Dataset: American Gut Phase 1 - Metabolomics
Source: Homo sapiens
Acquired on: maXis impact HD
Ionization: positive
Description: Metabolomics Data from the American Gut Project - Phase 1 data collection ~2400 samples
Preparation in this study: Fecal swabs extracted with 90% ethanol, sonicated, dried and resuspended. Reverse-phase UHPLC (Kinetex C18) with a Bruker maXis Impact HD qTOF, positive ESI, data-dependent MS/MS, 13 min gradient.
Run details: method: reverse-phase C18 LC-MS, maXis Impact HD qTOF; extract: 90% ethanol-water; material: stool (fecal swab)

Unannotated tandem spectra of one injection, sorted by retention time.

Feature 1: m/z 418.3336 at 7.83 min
m/z (Th);I
77.0377;4
89.0572;3
120.0801;81
121.0635;11
121.0837;7
132.1008;4
149.0579;4
150.0572;4
166.0868;100
167.0895;10
253.2491;3
400.3169;6
416.3589;7
418.3362;17

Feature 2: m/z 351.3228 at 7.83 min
m/z (Th);I
83.0855;6
93.0693;5
95.0194;3
109.1025;4
121.0729;4
123.0796;4
135.1204;4
143.0838;5
149.0971;4
202.0752;4
208.0847;3
219.2086;3
249.2080;3
254.0806;3
263.2313;4
275.0979;3
281.2469;3
286.2510;3
290.0957;4
295.2638;4
301.0692;3
304.2906;6
313.2881;6
333.3146;10
335.2648;4
349.1841;10
349.2524;5
349.3239;7
351.3248;100

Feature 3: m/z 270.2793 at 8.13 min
m/z (Th);I
83.0887;8
85.1008;3
99.1176;2
111.1132;2
173.0908;3
200.1930;3
211.0888;2
252.2652;5
270.2808;100

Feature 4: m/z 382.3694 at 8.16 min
m/z (Th);I
97.0963;7
98.9834;25
123.0769;7
135.1109;8
141.0906;8
145.1049;12
184.0679;16
197.0945;8
213.1597;5
217.1590;7
221.1338;6
236.2444;14
237.2400;10
250.2440;9
255.2011;7
255.2824;7
256.2121;6
282.2238;7
283.1765;7
283.2660;5
284.3171;13
289.2812;7
309.1670;7
321.2930;7
321.3215;5
325.2889;7
338.3329;14
364.3501;6
365.3449;17
367.3379;9
367.3774;5
380.3541;5
382.3719;100

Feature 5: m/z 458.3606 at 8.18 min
m/z (Th);I
97.1053;4
103.0459;3
120.0795;54
121.0832;6
133.1018;3
166.0864;100
167.0882;9
168.1071;4
298.2600;4
311.2901;7
455.3621;3
456.3846;7
458.3598;23

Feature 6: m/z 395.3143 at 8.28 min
m/z (Th);I
83.0835;4
85.0992;4
86.0932;4
117.0909;4
121.1017;4
123.1138;2
130.1093;3
135.1161;3
170.1987;2
171.1147;2
179.1799;5
184.0714;3
197.1303;3
231.1794;4
252.0772;3
262.2595;3
266.9044;5
281.1086;2
295.2451;2
357.3573;3
375.1857;2
378.3747;2
379.2477;2
379.3083;6
393.2068;7
393.3056;7
393.3937;7
395.3141;100

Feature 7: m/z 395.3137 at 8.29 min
m/z (Th);I
83.0848;6
95.0746;3
111.0790;4
139.0838;4
147.1149;5
172.1725;6
184.0774;3
205.0717;4
207.1131;4
210.1360;4
217.1034;6
227.1046;3
228.2061;5
250.2565;4
277.2897;3
281.0874;3
289.0729;4
322.2999;3
336.9664;3
353.2775;5
375.1716;3
375.2085;5
375.3402;3
377.2831;5
377.3587;4
378.3656;4
380.3471;4
380.3893;3
393.2102;9
393.3137;9
393.3409;6
395.3148;100

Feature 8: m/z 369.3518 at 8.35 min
m/z (Th);I
81.0722;8
83.0844;15
86.0955;31
89.0601;10
91.0568;9
103.1256;8
109.0994;6
111.0372;12
123.1210;6
137.1283;10
149.1344;6
161.1308;7
168.1511;10
175.1530;12
183.1777;11
205.1950;10
219.2050;8
222.9976;8
223.0289;7
247.2423;9
250.2620;10
255.2097;7
260.2412;6
283.0244;7
288.2813;7
320.2404;7
334.3477;9
346.8638;7
350.1875;6
352.3582;100
352.4362;6
353.1588;7
353.3564;25
355.0760;8
367.3300;21
369.3501;56

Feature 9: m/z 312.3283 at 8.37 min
m/z (Th);I
97.0988;3
130.0785;4
131.0902;5
145.1014;3
165.1230;4
173.1321;3
175.1464;3
188.0704;3
219.1425;4
227.1760;3
230.0768;4
272.2987;4
293.2166;3
293.3004;4
295.3076;5
296.3139;2
296.3390;6
310.3095;2
312.3279;100

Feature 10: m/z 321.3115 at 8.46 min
m/z (Th);I
99.0771;79
136.8256;100
137.0907;59
151.0961;79
187.1050;56
227.1746;50
229.2276;56
237.1152;74
243.2899;91
268.2285;76
274.8368;68
276.1981;74
284.2929;91
319.1794;68
319.2651;59
319.3025;59

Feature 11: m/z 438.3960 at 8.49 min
m/z (Th);I
95.0888;4
98.9840;38
100.9884;5
113.1300;3
114.0921;3
118.0862;100
119.0882;5
132.1009;5
143.9771;3
147.1094;4
174.1941;3
207.2139;3
321.3102;5
392.3922;8
401.3429;3
438.3958;38

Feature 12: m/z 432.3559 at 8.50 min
m/z (Th);I
81.0718;4
98.9542;5
98.9835;100
111.1163;4
135.0765;4
151.0728;5
163.1123;4
164.0899;8
164.1123;4
165.0862;7
165.1651;4
167.0713;7
181.0913;4
189.0932;5
191.1052;41
192.1106;8
197.0158;4
198.9927;4
207.1081;8
210.9894;9
217.1231;7
229.0005;5
233.1849;5
236.1359;4
238.0978;5
249.0138;4
277.1804;4
303.2297;4
325.3086;21
326.7752;5
350.3983;7
351.1915;6
395.2275;5
410.4009;6
430.3768;7
432.3572;28

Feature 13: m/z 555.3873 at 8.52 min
m/z (Th);I
87.0798;1
89.0581;2
117.0895;1
135.1158;2
142.9421;1
147.0942;1
175.0924;1
175.1359;2
185.1218;2
213.1253;1
242.0085;2
246.1635;1
261.2591;1
264.2707;3
292.3023;1
298.2763;1
309.2801;2
310.2792;1
317.3185;1
372.1009;1
383.9158;1
409.3358;1
423.7975;1
427.3135;1
436.3804;2
447.2079;1
493.4214;1
534.4944;1
535.4525;4
535.5120;3
536.4507;2
552.4780;1
553.3450;2
553.4019;3
553.4840;2
555.3849;100

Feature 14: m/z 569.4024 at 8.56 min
m/z (Th);I
86.0653;1
86.0962;2
87.0468;1
109.0981;1
117.0618;1
117.0888;1
132.1003;1
133.0186;1
137.1317;1
138.0915;1
142.0248;1
142.1579;1
175.1291;1
231.1963;1
235.1127;1
262.2485;1
267.2298;1
277.1941;1
280.2650;2
282.2777;1
312.2632;1
314.2679;1
328.2812;1
522.4910;2
523.1987;1
524.4834;1
534.4790;1
548.5356;1
550.4880;1
551.4833;1
566.4061;1
566.5121;2
567.4027;2
567.4735;1
567.5243;2
569.4022;100

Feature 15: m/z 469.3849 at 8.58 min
m/z (Th);I
83.0818;1
98.9837;2
113.1324;1
123.1173;1
147.0432;1
155.0130;1
162.1247;1
178.1332;1
181.0983;1
222.2195;1
236.2369;1
237.2485;1
250.2549;6
251.2513;1
252.2644;1
268.2666;1
282.2807;1
311.3141;1
313.2855;1
351.3084;1
364.4132;1
365.3673;1
369.2622;1
383.8763;1
425.2783;1
433.4182;1
450.4464;2
451.4315;1
452.2987;1
455.2786;1
466.4923;1
466.5315;2
467.3348;22
467.4953;1
467.5327;1
469.3862;100

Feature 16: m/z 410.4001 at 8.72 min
m/z (Th);I
83.0894;5
84.0912;2
86.0976;3
95.0850;3
98.0977;2
98.9849;15
115.0741;3
121.0977;2
133.1037;2
142.1244;3
149.1306;2
164.1649;2
171.1304;3
185.1326;4
187.2060;2
191.1817;3
195.1111;2
199.1475;2
221.1874;2
227.0788;3
239.1794;4
240.2039;3
248.1727;3
251.2246;2
255.2270;2
272.2045;2
298.2297;3
377.3753;3
392.3998;9
393.3794;9
394.3787;4
394.4214;2
395.2870;2
407.3852;3
408.3762;2
410.3995;100

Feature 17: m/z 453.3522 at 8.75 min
m/z (Th);I
98.9866;3
103.0370;3
113.0938;2
133.1025;3
135.1121;3
148.8207;3
181.1147;2
185.2271;3
187.0400;3
199.1741;4
203.1796;3
220.1163;3
220.1855;3
283.1628;3
284.2776;4
311.2646;2
321.3152;4
334.2762;2
390.3390;3
391.2003;2
395.3455;6
407.3355;3
437.3068;3
450.3818;3
451.2920;2
451.3491;7
451.4283;3
453.3553;100

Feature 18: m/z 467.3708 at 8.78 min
m/z (Th);I
86.0944;3
98.9846;6
105.0672;5
124.1189;3
163.0932;2
183.0940;3
199.1699;4
203.1224;3
227.2032;4
241.1677;2
251.2002;3
264.2473;2
266.2482;3
267.0173;2
282.2786;3
283.1389;2
304.1201;4
329.3075;3
347.3517;2
422.3516;2
427.3607;4
428.3603;3
429.3223;2
433.3633;2
449.0052;3
450.4650;2
451.2625;2
452.4506;4
464.3755;3
464.4164;3
464.4529;3
465.2860;3
465.3216;5
465.3604;3
465.4453;2
467.3724;100

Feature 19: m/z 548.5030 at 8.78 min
m/z (Th);I
83.0892;7
93.0717;7
98.9643;7
111.1181;7
115.0743;7
117.0878;16
127.1471;7
146.1124;8
151.0745;9
165.0925;12
167.0663;7
175.1367;16
177.1211;15
250.2505;10
254.2436;10
262.2514;10
264.2703;9
266.2526;18
275.2297;9
280.2673;29
281.2693;8
282.2767;9
284.2630;16
297.2840;10
310.2686;8
311.2991;16
339.3396;8
340.3347;12
489.3960;10
530.4880;24
545.4005;26
545.5762;7
545.8434;9
546.4149;17
546.4810;12
548.5062;100

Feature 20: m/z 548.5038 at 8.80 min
m/z (Th);I
95.0848;14
101.0980;10
111.0568;12
111.1203;15
116.0961;10
117.0897;31
122.1149;12
146.1096;18
165.0930;16
175.1373;31
175.9333;11
265.2593;15
266.2372;28
267.2507;32
272.2643;13
275.2273;12
284.2626;25
296.2609;19
306.2800;24
310.2733;17
310.6934;17
311.2959;55
312.2932;16
324.2905;39
325.3265;12
339.3271;20
399.1696;11
438.3568;11
530.4955;34
531.4905;14
545.3867;37
545.5244;12
545.8914;23
546.4075;25
546.4641;13
548.4992;100

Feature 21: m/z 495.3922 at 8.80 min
m/z (Th);I
98.9838;100
116.9926;3
145.1324;3
267.1722;20
268.1799;3
435.3575;14
436.3618;7
457.3454;8
493.4744;7

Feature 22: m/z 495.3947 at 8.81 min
m/z (Th);I
98.9836;100
116.9937;3
267.1710;11
435.3589;13
436.3652;3
457.3410;5

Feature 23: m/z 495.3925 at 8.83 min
m/z (Th);I
98.9839;100
267.1728;12
435.3584;20
436.3635;6
457.3442;10

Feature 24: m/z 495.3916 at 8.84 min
m/z (Th);I
98.9841;100
267.1696;18
435.3601;11
436.3696;6
457.3406;10

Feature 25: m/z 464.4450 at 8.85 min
m/z (Th);I
85.0987;6
98.9829;19
109.1036;13
121.0639;7
132.1004;18
137.1324;7
166.0587;8
175.1388;6
179.0722;6
180.9791;6
184.1658;7
197.1539;6
204.0244;6
205.2045;8
209.1187;11
221.1494;6
252.2700;6
253.1655;6
253.2691;6
264.2687;100
265.2776;32
282.2795;15
283.2792;5
292.0658;10
299.1263;6
321.2399;7
332.3082;7
348.2125;5
434.4524;10
435.3718;6
444.4969;5
448.4560;5
462.4195;9
464.4497;60

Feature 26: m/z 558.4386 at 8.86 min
m/z (Th);I
81.0314;4
87.0449;4
95.0836;3
117.0926;18
123.0897;5
124.0855;100
125.0886;13
126.0628;9
175.1334;11
186.1228;6
215.1503;8
216.1491;3
233.1741;3
267.1705;5
268.1805;3
276.0199;3
291.2214;10
302.2050;5
331.2207;3
435.3639;6
522.5146;3
555.4202;9
556.4311;5

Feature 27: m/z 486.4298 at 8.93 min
m/z (Th);I
83.0822;3
95.0847;4
121.0650;62
122.0511;2
122.0680;9
136.0737;3
138.0927;11
264.2693;2
280.0650;2
283.2675;3
331.3110;2
354.3251;2
374.8244;3
438.0801;3
483.3344;3
483.3873;5
484.8171;4
486.4314;100

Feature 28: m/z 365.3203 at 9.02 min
m/z (Th);I
81.0706;12
83.0853;6
86.0982;4
97.1002;7
99.0817;4
111.1147;4
114.0886;3
125.9184;4
128.0617;3
136.8617;5
153.0628;4
155.0883;4
156.0993;4
157.0994;6
158.1104;7
163.1451;4
170.1081;9
171.1196;7
183.1184;11
185.1275;4
196.1217;4
198.1369;9
199.1478;5
204.1983;4
211.1483;5
237.1582;7
239.1746;8
252.1846;8
268.2986;4
270.1510;4
284.2897;3
322.3110;4
333.3391;5
349.3417;11
363.3525;6
365.3209;100

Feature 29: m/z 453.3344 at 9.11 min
m/z (Th);I
85.1000;5
86.0957;15
98.9840;52
107.9558;5
109.1045;4
113.0721;4
116.9916;14
118.0820;3
125.1346;10
132.1030;9
153.1656;5
171.1197;7
185.1924;3
187.0358;72
188.0394;18
205.0470;8
227.1399;3
255.2319;4
274.2588;5
323.1399;3
326.2962;3
339.1450;3
371.2432;4
392.6902;5
408.4057;4
414.3802;3
417.4084;10
418.4070;3
423.3530;4
432.4155;3
435.3578;15
435.4242;16
438.4395;8
448.3073;3
451.1754;4
453.3349;100

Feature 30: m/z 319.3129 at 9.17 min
m/z (Th);I
107.0678;1
108.0686;1
109.0716;3
110.0803;2
122.0766;2
135.0910;2
150.1133;1
150.9389;2
178.1445;2
193.1861;2
205.1626;2
206.1785;2
211.1062;2
225.9438;1
276.2642;1
277.2590;1
278.2803;1
291.2881;2
304.2906;2
305.2863;2
319.3105;100

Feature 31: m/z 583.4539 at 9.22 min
m/z (Th);I
83.0838;1
98.9870;2
99.0807;1
117.0904;2
152.0912;1
169.1961;1
175.0759;1
175.1318;2
185.1140;1
198.1344;1
224.2368;1
233.1683;1
238.2495;1
252.2649;1
255.2662;1
263.2376;1
282.2296;1
282.2757;1
298.2682;1
300.2897;3
307.2583;1
333.1762;1
368.3667;1
387.3694;1
431.3570;1
546.5179;2
562.5248;2
563.5202;1
564.5389;1
567.4769;1
580.5309;2
581.4142;5
581.4771;1
581.5475;1
581.9341;1
583.4554;100

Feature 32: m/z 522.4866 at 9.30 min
m/z (Th);I
82.0620;5
95.0842;11
98.0692;5
98.9832;23
106.0872;6
133.0837;6
163.1482;5
188.0772;5
221.1178;6
236.1891;6
238.2560;8
239.2528;6
245.2238;5
250.2543;100
251.2584;18
252.2689;8
264.2704;19
265.2677;8
268.2673;11
272.2598;7
282.2451;6
282.2740;5
294.3217;5
424.3424;4
432.3625;5
436.3820;5
446.3519;5
461.3573;5
479.3217;7
492.4715;15
504.2724;7
504.4875;30
505.4849;17
520.3392;5
520.5744;6
522.4831;63

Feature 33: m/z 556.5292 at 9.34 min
m/z (Th);I
81.0696;2
95.0820;2
98.9832;2
124.0871;28
125.0825;5
219.2101;2
240.2643;2
250.2564;2
252.2713;10
253.2737;3
264.2714;12
265.2785;3
266.2843;4
267.2976;2
268.2610;7
270.2802;13
271.2763;4
282.2812;5
284.2924;7
285.2930;2
286.2769;3
288.2901;2
312.2893;3
518.4868;2
520.5138;7
521.5094;3
536.5023;8
537.5132;8
538.5206;55
539.5233;8
540.5207;3
553.4396;4
553.8376;2
554.4344;4
554.5042;2
556.5326;100

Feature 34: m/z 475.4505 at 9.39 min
m/z (Th);I
81.0715;4
83.0811;4
97.1004;4
98.9837;100
123.1164;4
207.1042;3
267.1731;14
431.3484;10
432.3553;4
435.3621;16
436.3587;5
457.4249;5
473.2944;5
473.3398;4
475.4481;5

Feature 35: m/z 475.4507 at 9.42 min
m/z (Th);I
98.9828;100
117.0019;4
138.1357;3
151.1446;4
167.0684;5
267.1714;16
431.3550;10
432.3578;12
435.3618;19
436.3481;6
472.3295;5
473.3331;7
473.4021;4
475.4496;5

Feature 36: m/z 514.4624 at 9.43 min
m/z (Th);I
84.0428;10
89.0629;11
96.0858;13
98.9835;28
121.0648;58
127.1212;23
133.0850;12
138.0881;34
166.0860;18
237.2399;12
240.2735;10
252.2762;11
258.2209;13
264.2661;21
265.2762;11
267.2508;13
270.2583;10
270.8787;11
281.1443;10
282.2838;12
345.3227;14
359.2888;16
373.1584;20
380.7042;13
391.2204;15
455.2480;12
467.3666;16
470.3817;16
493.4651;11
494.4833;12
495.4836;18
499.3055;11
511.3967;19
512.4318;11
512.5098;46
514.4586;100

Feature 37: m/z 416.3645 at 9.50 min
m/z (Th);I
83.0832;3
132.0852;3
134.0701;3
135.0803;3
137.0561;4
147.0392;2
149.1070;4
150.0677;11
151.0749;81
152.0803;12
163.0805;4
164.0804;3
173.0984;3
176.0891;3
177.0888;12
191.1044;13
192.1107;5
205.1243;5
353.1818;3
373.3553;3
395.0332;3
396.3850;3
412.8939;3
416.3645;100

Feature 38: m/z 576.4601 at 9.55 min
m/z (Th);I
87.0460;6
98.9823;3
101.0708;2
109.0965;3
118.0861;3
165.1006;3
166.0840;3
176.0360;2
184.0703;2
196.1737;2
232.1044;3
244.1686;3
264.2635;2
276.2499;2
283.2840;2
334.2361;4
349.2444;4
362.2863;3
394.2228;3
468.2132;2
492.2116;3
493.3098;2
501.4237;2
518.3964;2
531.5294;3
556.4850;3
556.5344;2
559.2880;2
563.3824;3
573.3489;4
573.3923;5
573.8544;3
574.3997;4
574.5339;3
574.5888;4
576.4637;100

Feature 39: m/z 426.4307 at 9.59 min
m/z (Th);I
95.0838;3
109.1001;5
137.0564;4
163.1055;3
165.0905;13
166.0954;3
177.0881;6
177.1597;2
189.1708;4
191.1087;4
203.1171;4
205.1295;4
278.2831;3
289.2202;3
291.2963;3
299.2702;3
336.3340;4
338.3492;2
369.3497;2
370.3755;6
385.3383;2
387.3496;2
390.3700;3
408.3717;3
408.4344;3
409.4117;13
424.3859;4
426.4325;100

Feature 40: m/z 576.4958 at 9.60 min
m/z (Th);I
98.9850;2
127.1462;1
163.1478;2
165.0886;4
173.0619;2
223.1046;1
223.1898;2
291.2803;2
296.2662;2
313.2036;1
336.2332;1
368.9787;1
431.3504;1
447.2375;2
469.4180;2
477.4163;1
492.9333;1
515.4434;1
517.4167;1
537.4117;2
558.5927;2
559.4440;3
559.4962;3
562.5197;1
573.3575;2
573.3951;1
573.4276;1
573.5073;2
574.3505;2
574.3986;2
574.4484;2
574.5056;4
576.4904;100
